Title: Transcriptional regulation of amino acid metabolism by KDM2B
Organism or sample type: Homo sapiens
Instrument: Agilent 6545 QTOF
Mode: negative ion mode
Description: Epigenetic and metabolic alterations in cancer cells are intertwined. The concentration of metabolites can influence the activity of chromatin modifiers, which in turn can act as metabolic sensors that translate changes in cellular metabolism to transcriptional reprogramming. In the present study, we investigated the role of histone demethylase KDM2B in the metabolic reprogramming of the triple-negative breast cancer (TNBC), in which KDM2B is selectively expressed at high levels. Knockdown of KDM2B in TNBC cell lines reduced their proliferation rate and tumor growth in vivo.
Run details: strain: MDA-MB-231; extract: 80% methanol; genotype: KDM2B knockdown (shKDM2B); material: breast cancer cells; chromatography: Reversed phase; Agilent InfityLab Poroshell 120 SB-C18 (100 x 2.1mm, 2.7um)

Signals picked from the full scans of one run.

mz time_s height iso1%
368.9997 690 1.9e5 -
278.9874 690 1.1e5 -
192.9885 690 6.2e4 -
374.0136 690 5.1e4 -
273.1346 691 5.9e4 -
409.0309 691 4.2e4 -
487.0052 691 4.1e4 -
381.1675 692 1.2e5 16
336.0393 692 1.0e5 -
244.9849 692 7.2e4 -
271.1556 692 4.3e4 23
338.0340 692 3.8e4 -
300.0627 693 1.2e5 -
343.0033 693 7.9e4 -
346.0681 693 4.2e4 -
383.0148 694 1.7e5 -
461.0068 694 5.8e4 -
186.9977 694 5.0e4 -
241.1445 694 3.9e4 -
247.0002 695 1.1e5 -
281.0027 695 1.0e5 -
267.0062 695 6.2e4 -
377.0247 695 5.7e4 17
189.9307 695 3.9e4 -
405.1591 695 3.7e4 -
483.0289 695 4.9e4 -
309.1017 696 4.6e4 -
489.1987 696 3.7e4 -
483.1692 696 5.6e4 -
367.0645 697 1.5e5 20
187.1329 697 6.1e4 -
259.1185 697 5.4e4 -
206.0166 698 4.2e4 -
374.9902 699 6.1e4 -
321.0570 699 1.0e5 -
427.0412 700 6.6e4 -
215.0415 700 4.1e4 -
441.0204 700 4.8e4 -
245.1395 701 5.5e4 -
192.9884 701 5.4e4 -
473.0262 701 4.6e4 -
397.0300 702 1.1e5 -
310.9956 703 5.8e4 -
299.0128 703 4.9e4 -
365.0237 704 1.2e5 -
186.9978 704 5.0e4 -
469.0133 704 4.9e4 -
193.0299 704 4.9e4 -
1034.5478 704 3.9e4 136
337.0290 704 2.4e5 -
319.0383 704 1.2e5 -
320.9984 704 1.1e5 -
375.0088 704 8.0e4 -
345.0176 704 5.9e4 -
209.0943 705 2.3e5 10
343.0198 706 1.0e5 -
459.0481 706 5.8e4 -
283.0007 706 1.2e5 -
214.9932 706 5.5e4 -
173.0447 707 7.8e4 -
289.1658 707 6.8e4 -
298.9963 707 4.7e4 -
245.0016 709 7.2e4 -
215.1282 709 1.9e5 -
292.9867 709 7.6e4 -
329.0042 710 1.4e5 -
259.1549 710 1.0e5 12
289.0082 710 7.5e4 -
406.9968 710 7.4e4 -
515.0352 710 3.8e4 -
188.9507 710 1.8e5 -
311.0133 712 6.0e4 -
252.9897 712 4.3e4 -
358.9955 712 3.2e5 -
253.1083 712 1.2e5 18
287.0125 712 1.1e5 -
435.0281 712 7.1e4 19
271.1555 712 5.0e4 -
451.0024 713 9.5e4 -
461.0068 713 5.4e4 -
403.1975 714 7.6e4 25
296.9976 714 3.4e5 8
296.1480 714 7.5e4 -
466.9979 714 6.4e4 -
461.0443 714 6.1e4 -
266.1346 714 3.6e4 -
421.1867 715 5.1e4 27
450.1700 715 3.7e4 -
473.0070 715 4.1e4 -
418.2344 716 1.3e5 23
372.2294 716 8.6e4 25
587.7625 717 1.2e5 83
489.0391 717 4.9e4 -
193.0898 717 6.7e4 -
250.9944 717 5.3e4 -
173.0269 718 9.1e4 -
281.0457 718 6.7e4 -
206.0166 718 5.3e4 -
414.1520 718 4.1e4 -
371.0147 718 1.3e5 -
279.1270 718 1.3e5 -
258.1714 718 7.5e4 -
511.0234 718 3.7e4 -
317.0233 719 8.4e4 -
259.1550 719 9.0e4 15
343.1587 719 4.6e4 -
188.9323 719 4.1e4 -
361.0105 720 1.7e5 12
293.1506 720 1.7e5 -
329.1909 720 1.3e5 21
339.1557 720 1.2e5 17
503.2142 720 1.1e5 25
215.1282 720 8.1e4 -
257.9886 720 4.3e4 -
273.1345 720 3.6e4 -
326.9887 720 2.7e5 -
312.9907 720 6.0e4 -
186.9978 722 5.9e4 -
464.1867 722 4.1e4 24
343.0034 722 1.6e5 -
271.0009 722 1.2e5 -
459.0482 722 5.5e4 -
417.0181 723 9.2e4 -
349.0294 724 7.2e4 -
253.0101 724 5.6e4 -
251.0925 725 2.3e5 15
284.9963 725 1.0e5 -
526.1660 725 9.6e4 29
379.0397 726 6.4e4 -
387.0258 726 2.7e5 -
269.0854 726 1.7e5 16
449.0061 726 1.2e5 -
415.0218 728 1.6e5 -
317.0232 728 7.4e4 -
293.0035 728 5.7e4 -
406.0208 728 4.7e4 -
259.1549 728 3.3e5 12
411.0468 728 7.6e4 -
287.1504 729 2.1e5 14
245.0017 729 1.0e5 -
295.0003 729 8.5e4 13
369.0348 730 1.6e5 -
222.0847 730 6.3e4 -
299.0122 730 6.0e4 -
459.0484 730 5.5e4 -
206.0165 730 5.2e4 -
505.0337 730 4.4e4 20
402.0450 730 4.2e4 -
224.9948 731 5.1e4 -
107.0143 731 4.6e4 -
521.0439 732 4.0e4 -
537.0387 732 3.7e4 -
265.0324 732 8.6e4 -
489.0217 732 5.8e4 -
368.9997 733 1.7e5 13
498.1718 733 4.5e4 -
162.9814 733 7.7e4 -
403.0209 734 1.2e5 -
519.0107 734 4.7e4 -
241.1445 735 1.0e5 -
272.1866 735 9.0e4 -
407.0160 735 8.4e4 -
269.0020 735 5.1e4 -
300.9915 735 1.2e5 -
344.9967 735 8.0e4 -
388.0296 735 3.8e4 -
401.0056 736 1.8e5 -
331.0021 736 8.0e4 -
281.0456 736 7.2e4 -
349.0292 736 7.2e4 -
206.0498 736 5.4e4 -
320.9984 736 1.7e5 -
328.9878 736 1.3e5 -
315.0075 736 9.4e4 -
392.0047 736 4.0e4 -
310.9952 737 5.3e4 -
370.9606 738 3.2e5 -
282.9826 738 1.7e5 7
285.1704 738 4.7e4 -
365.0052 738 8.7e4 -
313.0106 738 6.5e4 -
519.0274 738 4.4e4 -
252.9896 738 4.1e4 -
533.0267 739 4.4e4 -
435.0084 741 9.7e4 -
273.1710 741 8.0e4 -
491.0538 741 5.0e4 -
533.0065 741 4.2e4 -
445.0323 742 8.8e4 -
194.0297 742 3.9e4 -
356.9992 742 2.3e5 -
353.0042 742 1.5e5 -
271.1555 742 1.3e5 14
293.0503 742 1.2e5 -
411.0462 742 7.6e4 -
207.0459 742 6.5e4 -
206.0164 742 5.6e4 -
405.0169 743 3.5e5 -
379.0010 743 1.8e5 10
344.9794 743 1.4e5 -
335.0134 743 1.3e5 13
369.0349 744 1.6e5 -
99.0073 744 3.9e4 -
543.0288 744 3.8e4 -
280.9834 744 1.4e5 -
370.9945 744 1.2e5 -
193.0299 744 7.0e4 -
268.9854 745 1.1e5 -
243.0055 746 4.3e4 -
344.9960 746 9.9e4 -
288.9915 746 9.3e4 -
240.9900 747 1.7e5 -
253.0101 747 4.1e4 -
311.0125 748 4.7e4 -
543.0111 748 4.6e4 -
473.1921 749 1.8e5 28
185.1176 749 3.6e4 -
449.0239 749 1.0e5 -
281.1428 749 9.1e4 -
213.1493 749 7.8e4 -
509.0438 749 7.3e4 21
279.0531 749 6.9e4 -
523.0235 749 4.8e4 -
573.0194 749 4.6e4 -
427.0204 750 9.4e4 -
287.1505 750 4.6e4 -
269.0021 750 5.2e4 -
549.0011 750 3.8e4 -
238.0716 751 6.6e4 -
161.0444 751 5.8e4 -
453.0181 751 1.6e5 -
401.0047 752 1.7e5 -
283.0008 752 8.3e4 -
351.1567 752 8.2e4 23
489.0378 752 5.3e4 34
305.1505 752 4.0e4 -
275.0575 753 3.4e5 -
368.9995 753 1.7e5 -
429.0363 753 1.4e5 -
329.0040 753 9.9e4 -
199.1332 754 1.0e5 12
269.1393 754 7.4e4 14
186.9977 754 5.9e4 -
228.9895 754 4.3e4 -
231.1598 754 4.0e4 -
244.9849 754 5.8e4 -
297.1345 754 5.3e4 -
403.0209 755 1.1e5 -
289.0083 755 8.1e4 -
310.9947 755 5.4e4 -
360.9941 756 1.7e5 9
344.9794 756 1.2e5 -
332.9982 756 1.1e5 -
523.0235 756 5.2e4 -
512.2692 756 4.4e4 34
346.9951 756 1.5e5 -
325.0091 756 1.3e5 -
417.2140 756 1.3e5 25
367.0200 756 1.1e5 -
477.0377 756 9.2e4 -
459.0274 756 7.5e4 -
543.0467 756 5.2e4 -
551.0165 756 4.3e4 -
253.0101 756 4.2e4 -
274.9763 757 3.7e5 -
338.9885 757 2.0e5 9
399.0258 757 1.1e5 -
311.1325 757 5.1e4 -
132.0145 758 4.6e4 -
549.0011 758 3.7e4 -
347.2436 758 5.1e4 -
419.0326 759 2.2e5 -
464.1866 759 1.1e5 21
312.9909 759 8.2e4 -
403.0018 760 1.3e5 -
871.4958 760 1.1e5 44
201.1126 760 6.0e4 -
160.9755 761 4.8e4 -
293.0033 761 4.8e4 -
565.0326 761 4.4e4 -
289.0084 762 8.3e4 -
259.1549 762 7.4e4 -
521.0438 762 4.5e4 -
376.9852 763 1.7e5 11
447.0270 763 1.7e5 -
371.0147 763 1.2e5 -
406.9966 763 1.0e5 -
187.0425 763 4.1e4 -
421.0117 763 1.3e5 -
411.0077 763 1.1e5 14
393.0182 763 9.8e4 15
201.1491 763 6.2e4 -
311.0126 763 6.0e4 -
267.1236 763 5.5e4 -
299.1868 763 4.3e4 -
228.9896 763 3.9e4 -
252.9897 763 3.8e4 -
493.0129 764 7.2e4 23
268.9855 764 5.0e4 -
227.1284 764 3.7e4 -
272.1867 765 7.7e4 -
303.1815 765 4.3e4 -
209.1539 765 6.8e4 -
423.0083 766 3.3e5 -
403.0018 766 1.2e5 -
331.0015 766 8.8e4 -
298.9941 767 1.4e5 9
244.0015 767 5.2e4 -
160.9755 767 5.0e4 -
244.9849 767 6.6e4 -
506.1793 769 4.5e4 25
285.1708 769 4.3e4 -
356.9985 769 1.5e5 -
431.0325 769 8.6e4 -
297.1470 769 7.7e4 -
199.0162 769 6.5e4 -
349.0113 772 7.4e4 -
597.0383 772 3.9e4 -
389.0052 772 1.5e5 -
397.0109 772 1.1e5 12
339.0072 772 1.1e5 -
499.0036 772 9.9e4 -
425.0250 772 8.8e4 18
498.1714 772 7.0e4 34
541.0503 772 6.4e4 24
424.0110 772 5.7e4 -
399.2025 772 4.8e4 -
264.1581 772 3.9e4 -
485.3600 773 2.2e5 32
300.1347 773 1.0e5 -
348.2009 773 8.9e4 19
288.1818 773 8.3e4 -
388.1064 773 7.6e4 -
303.0075 773 7.0e4 -
197.8074 773 6.8e4 -
225.1492 773 5.3e4 -
302.1315 773 4.0e4 -
408.9918 774 2.1e5 -
481.0130 774 1.3e5 -
372.1340 774 8.0e4 -
509.0241 774 7.9e4 -
315.0075 774 7.5e4 -
229.0086 774 6.0e4 -
257.1758 774 5.9e4 -
573.0191 774 5.5e4 -
340.1532 774 5.3e4 -
583.0232 774 4.2e4 -
253.0104 774 3.7e4 -
342.1014 774 3.7e4 -
433.0119 774 1.8e5 -
385.0114 774 1.5e5 -
533.0069 774 9.2e4 -
317.0029 774 8.9e4 -
489.0371 774 5.7e4 -
493.0492 775 7.4e4 26
197.0025 775 4.0e4 -
368.9985 776 1.3e5 18
517.0311 776 7.0e4 19
458.9905 776 6.7e4 -
173.0269 777 1.5e5 -
347.1971 777 1.1e5 -
365.0046 777 9.9e4 -
477.0180 777 8.3e4 -
871.4959 777 3.5e5 46
485.0255 777 1.0e5 15
377.0037 777 9.5e4 -
251.0537 777 8.5e4 -
549.0005 777 4.8e4 -
283.1914 777 4.4e4 -
587.0364 777 3.7e4 -
413.0049 778 1.1e5 -
318.0677 778 8.3e4 -
327.0066 778 7.9e4 -
525.0200 778 7.9e4 -
302.9871 778 7.4e4 -
601.0135 778 3.8e4 -
193.0993 779 1.5e5 -
338.9886 779 1.4e5 -
573.0587 779 4.8e4 -
120.0443 779 4.4e4 -
309.1712 781 5.7e4 -
331.0464 781 7.5e4 -
252.9897 781 6.8e4 -
287.1867 781 4.5e4 -
437.0230 782 3.0e5 -
513.0182 782 1.2e5 -
230.0538 782 1.1e5 -
376.9859 782 9.7e4 -
164.9263 782 6.8e4 -
531.2455 782 4.2e4 31
301.1663 782 1.4e5 15
250.9945 782 1.0e5 -
357.1748 782 4.9e4 -
259.1916 783 4.0e4 -
273.1710 783 2.1e5 15
438.0263 783 4.3e4 -
363.0077 784 1.0e5 -
344.9973 784 9.1e4 -
299.1869 784 9.0e4 -
402.0449 784 4.7e4 -
